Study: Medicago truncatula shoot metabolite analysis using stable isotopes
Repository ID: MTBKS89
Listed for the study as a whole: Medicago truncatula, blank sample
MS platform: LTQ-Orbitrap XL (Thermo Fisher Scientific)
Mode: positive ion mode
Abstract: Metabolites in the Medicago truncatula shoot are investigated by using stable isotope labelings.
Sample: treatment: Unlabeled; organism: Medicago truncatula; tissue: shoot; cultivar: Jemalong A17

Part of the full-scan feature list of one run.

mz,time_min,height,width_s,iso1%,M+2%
930.435,25.43,1.1e5,6,-,-
735.256,25.47,3.0e5,13,31,8
929.476,25.47,2.1e5,14,48,14
535.145,25.47,1.6e5,11,-,-
624.251,25.51,1.4e5,9,-,-
501.322,25.51,1.3e5,16,-,-
1166.597,25.55,6.7e5,12,57,24
603.214,25.55,3.6e5,11,26,-
1407.605,25.55,1.9e5,14,66,29
1061.518,25.55,1.9e5,11,52,20
808.397,25.55,1.6e5,12,34,-
867.299,25.55,1.3e5,9,42,-
1207.576,25.55,1.1e5,11,-,-
842.454,25.55,1.1e5,9,-,-
1143.521,25.59,1.4e5,12,65,-
450.270,25.59,1.3e5,9,-,-
1108.555,25.59,1.3e5,7,55,-
580.247,25.59,1.2e5,12,60,-
478.302,25.59,1.2e5,9,-,-
542.214,25.62,2.0e5,9,-,-
727.320,25.62,1.5e5,12,-,-
1135.519,25.66,5.9e5,9,56,21
1267.561,25.66,4.2e5,9,61,25
653.258,25.66,3.6e5,9,60,-
874.241,25.66,3.2e5,14,41,14
1289.543,25.66,2.1e5,9,74,-
851.166,25.66,1.3e5,14,43,-
989.461,25.66,1.3e5,9,-,-
1003.476,25.66,1.1e5,9,-,-
521.260,25.70,4.1e5,9,27,-
726.298,25.70,2.5e5,9,46,-
566.318,25.70,2.4e5,9,-,-
975.518,25.70,1.7e5,9,54,-
771.356,25.70,1.4e5,9,-,-
708.288,25.70,1.1e5,9,-,-
1166.562,25.74,1.4e5,7,-,-
323.008,25.74,1.0e5,9,-,-
474.234,25.78,5.3e5,12,24,-
439.197,25.78,1.8e5,10,-,-
646.268,25.82,5.6e5,14,62,-
1237.550,25.82,3.5e5,10,60,-
1105.508,25.82,3.3e5,10,60,-
1275.564,25.82,2.8e5,16,75,24
266.103,25.82,2.5e5,10,-,-
1259.532,25.82,1.8e5,10,60,-
973.465,25.82,1.7e5,10,49,-
141.179,25.82,1.6e5,10,-,-
311.161,25.82,1.4e5,12,-,-
1271.110,25.82,1.3e5,10,-,-
735.257,25.82,1.3e5,20,-,-
638.252,25.82,1.3e5,10,60,-
139.287,25.82,1.0e5,10,-,-
141.291,25.82,1.0e5,10,-,-
481.205,25.86,1.5e5,11,-,-
1135.519,25.90,5.0e5,9,52,20
814.220,25.90,4.9e5,13,39,10
442.302,25.90,3.5e5,11,20,-
1157.501,25.90,2.0e5,6,49,-
414.270,25.90,1.9e5,11,-,-
587.237,25.90,1.5e5,6,-,-
791.144,25.90,1.0e5,13,45,-
821.155,25.93,3.6e5,13,43,10
530.318,25.93,2.9e5,8,23,-
485.260,25.93,1.6e5,8,-,-
507.242,25.93,1.5e5,8,-,-
785.194,25.93,1.1e5,11,47,-
397.244,25.93,1.1e5,13,-,-
1207.576,25.97,2.0e5,8,64,29
929.476,25.97,1.6e5,13,54,-
1091.529,26.00,5.1e5,11,52,18
1223.572,26.00,4.9e5,11,72,25
1245.553,26.00,2.5e5,11,62,22
959.486,26.00,2.1e5,13,48,-
631.263,26.00,2.0e5,11,68,-
488.271,26.00,1.5e5,11,-,-
137.845,26.00,1.4e5,9,-,-
1121.539,26.04,6.4e5,9,-,-
1143.521,26.04,2.9e5,9,57,-
1306.645,26.04,2.6e5,11,78,-
603.214,26.04,2.4e5,11,-,-
580.247,26.04,2.2e5,9,-,-
631.297,26.08,3.7e5,11,56,-
357.155,26.08,2.0e5,11,-,-
728.459,26.08,1.9e5,9,37,-
683.401,26.08,1.6e5,11,-,-
665.283,26.08,1.1e5,15,42,-
503.338,26.08,1.1e5,11,-,-
700.428,26.08,1.0e5,9,-,-
253.144,26.08,9.9e4,11,-,-
397.148,26.11,5.7e5,11,17,-
474.234,26.11,4.6e5,11,26,-
335.161,26.11,3.5e5,9,16,-
486.255,26.11,3.1e5,9,-,-
514.287,26.11,2.9e5,9,-,-
479.190,26.11,2.7e5,9,23,-
441.174,26.11,2.3e5,11,26,-
380.219,26.11,1.8e5,9,-,-
1006.487,26.11,1.5e5,9,55,-
1034.519,26.11,1.3e5,9,57,-
419.192,26.11,1.3e5,9,-,-
439.197,26.11,1.2e5,9,-,-
413.113,26.11,1.1e5,9,-,-
191.143,26.11,1.1e5,9,-,-
249.061,26.11,1.0e5,9,-,-
153.128,26.11,1.0e5,9,-,-
971.450,26.15,2.0e5,9,41,-
1016.508,26.15,1.8e5,11,59,-
1134.571,26.15,1.4e5,9,61,-
988.477,26.15,1.4e5,11,48,-
1219.588,26.15,1.1e5,9,72,-
223.133,26.15,1.0e5,13,-,-
973.466,26.18,4.3e5,11,53,19
127.841,26.18,3.8e5,9,-,-
1105.509,26.18,3.8e5,9,-,-
124.726,26.18,3.7e5,9,-,-
841.423,26.18,2.9e5,11,49,-
695.365,26.18,2.8e5,9,43,-
127.952,26.18,2.2e5,9,-,-
572.231,26.18,2.2e5,11,62,-
124.838,26.18,2.1e5,9,-,-
1143.455,26.18,1.7e5,9,54,-
1018.525,26.18,1.4e5,11,-,-
740.423,26.18,1.4e5,9,-,-
459.223,26.18,1.3e5,11,-,-
827.408,26.18,1.1e5,9,-,-
677.354,26.18,1.1e5,9,-,-
504.281,26.22,6.2e5,11,24,-
417.130,26.22,5.1e5,9,26,-
476.250,26.22,4.8e5,11,26,-
1194.592,26.22,2.3e5,7,-,-
462.188,26.22,2.0e5,9,-,-
996.409,26.22,1.4e5,15,53,-
726.444,26.22,1.2e5,13,34,-
1024.440,26.22,1.1e5,15,48,-
481.205,26.22,1.1e5,11,-,-
409.208,26.26,6.4e5,9,18,-
431.190,26.26,2.9e5,9,-,-
1166.561,26.26,2.7e5,7,58,-
353.145,26.26,2.2e5,11,-,-
519.114,26.26,1.2e5,9,-,-
611.365,26.26,9.7e4,21,-,-
565.241,26.33,4.0e5,15,55,-
827.444,26.33,2.8e5,11,48,10
797.433,26.33,2.3e5,13,43,11
651.375,26.33,1.2e5,11,37,-
1129.475,26.33,1.2e5,13,51,-
976.513,26.33,9.8e4,19,-,-
123.173,26.36,6.5e5,15,-,-
126.399,26.36,4.4e5,13,-,-
813.428,26.36,3.7e5,11,43,14
1004.545,26.36,3.0e5,11,49,18
929.476,26.36,2.0e5,13,52,16
126.511,26.36,1.6e5,13,-,-
1109.058,26.36,1.6e5,8,30,-
1164.618,26.36,1.4e5,13,59,21
121.281,26.36,1.3e5,11,-,-
123.396,26.36,1.2e5,13,-,-
858.486,26.36,1.0e5,13,64,-
1175.481,26.40,1.3e5,17,52,21
1002.529,26.43,2.0e5,9,47,-
974.497,26.43,2.0e5,9,45,-
469.229,26.43,1.5e5,11,-,-
470.297,26.43,1.2e5,9,-,-
514.287,26.47,5.2e5,11,24,-
486.255,26.47,3.4e5,9,21,-
110.055,26.47,1.8e5,11,-,-
113.170,26.47,1.8e5,9,-,-
973.466,26.47,1.7e5,11,62,-
695.365,26.47,1.6e5,9,35,-
841.423,26.47,1.3e5,11,56,-
442.265,26.47,9.6e4,9,-,-
995.448,26.51,4.8e5,11,48,15
740.423,26.51,1.1e5,11,-,-
502.266,26.51,1.1e5,13,-,-
1057.419,26.51,1.0e5,9,-,-
468.245,26.54,3.1e5,9,-,-
634.381,26.54,3.0e5,9,37,-
606.350,26.54,1.9e5,9,36,-
1150.603,26.54,1.9e5,11,62,-
1105.545,26.54,1.8e5,7,59,-
679.299,26.54,1.4e5,9,34,-
440.213,26.54,1.1e5,14,-,-
769.162,26.58,5.3e5,9,36,9
624.230,26.58,4.4e5,11,34,6
652.261,26.58,3.6e5,11,41,-
814.220,26.58,2.6e5,9,38,-
647.272,26.62,2.1e5,9,34,-
692.330,26.62,1.7e5,9,-,-
519.333,26.66,6.8e5,11,35,5
111.616,26.66,4.2e5,11,-,-
1043.439,26.66,3.6e5,14,58,19
108.502,26.66,3.6e5,14,-,-
827.444,26.66,3.4e5,11,49,13
473.327,26.66,2.7e5,11,30,-
797.433,26.66,2.6e5,11,46,-
1456.254,26.66,2.6e5,9,89,-
111.728,26.66,2.2e5,11,-,-
665.391,26.66,2.2e5,11,42,-
813.428,26.66,2.0e5,11,52,-
1484.286,26.66,2.0e5,9,-,-
